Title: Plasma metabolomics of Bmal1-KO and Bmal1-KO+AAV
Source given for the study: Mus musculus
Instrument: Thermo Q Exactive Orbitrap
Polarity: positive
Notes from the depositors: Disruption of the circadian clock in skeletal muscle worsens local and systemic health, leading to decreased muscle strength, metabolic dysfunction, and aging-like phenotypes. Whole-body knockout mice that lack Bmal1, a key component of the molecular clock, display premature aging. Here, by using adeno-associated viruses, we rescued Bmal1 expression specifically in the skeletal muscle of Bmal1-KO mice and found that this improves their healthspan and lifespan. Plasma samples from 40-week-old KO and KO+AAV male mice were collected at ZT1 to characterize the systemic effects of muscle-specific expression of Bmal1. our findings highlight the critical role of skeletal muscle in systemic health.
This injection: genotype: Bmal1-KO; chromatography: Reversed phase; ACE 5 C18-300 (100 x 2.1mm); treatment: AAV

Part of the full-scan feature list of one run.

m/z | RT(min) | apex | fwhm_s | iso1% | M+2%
189.073 | 0.83 | 4.9e5 | 3 | - | -
271.026 | 0.83 | 3.8e5 | 3 | - | -
211.083 | 0.83 | 1.7e5 | 2 | - | -
130.097 | 0.83 | 1.6e5 | 3 | - | -
234.893 | 0.83 | 1.4e5 | 1 | - | -
267.017 | 0.83 | 1.2e5 | 3 | - | -
135.101 | 0.83 | 1.2e5 | 3 | - | -
90.977 | 0.83 | 6.5e5 | 2 | - | -
173.128 | 0.83 | 6.0e5 | 2 | - | -
189.134 | 0.83 | 5.4e5 | 2 | - | -
278.024 | 0.83 | 3.4e5 | 2 | - | -
113.071 | 0.83 | 2.9e5 | 3 | - | -
196.982 | 0.83 | 2.4e5 | 2 | - | -
189.015 | 0.83 | 1.9e5 | 3 | - | -
367.931 | 0.83 | 1.7e5 | 2 | - | -
216.170 | 0.83 | 1.5e5 | 3 | - | -
212.139 | 0.83 | 1.4e5 | 2 | - | -
70.065 | 0.83 | 1.2e5 | 2 | - | -
148.935 | 0.83 | 1.2e5 | 2 | - | -
187.107 | 0.84 | 3.9e5 | 2 | - | -
267.145 | 0.84 | 2.5e5 | 2 | - | -
346.956 | 0.84 | 2.0e5 | 3 | - | -
177.099 | 0.84 | 1.9e5 | 3 | - | -
164.128 | 0.84 | 1.6e5 | 1 | - | -
184.057 | 0.84 | 1.3e5 | 2 | - | -
130.086 | 0.84 | 3.5e5 | 3 | - | -
315.163 | 0.84 | 3.1e5 | 1 | - | -
309.129 | 0.84 | 2.0e5 | 3 | - | -
201.036 | 0.84 | 1.8e5 | 3 | - | -
141.065 | 0.84 | 1.6e5 | 3 | - | -
306.213 | 0.84 | 2.5e5 | 1 | - | -
131.010 | 0.84 | 2.2e5 | 2 | - | -
123.117 | 0.84 | 2.0e5 | 8 | - | -
185.055 | 0.84 | 2.0e5 | 3 | - | -
157.039 | 0.84 | 1.3e5 | 1 | - | -
75.045 | 0.85 | 8.4e5 | 2 | - | -
337.052 | 0.85 | 1.6e5 | 2 | - | -
312.152 | 0.85 | 1.6e5 | 1 | - | -
260.195 | 0.85 | 1.5e5 | 1 | - | -
381.078 | 0.85 | 1.8e5 | 3 | - | -
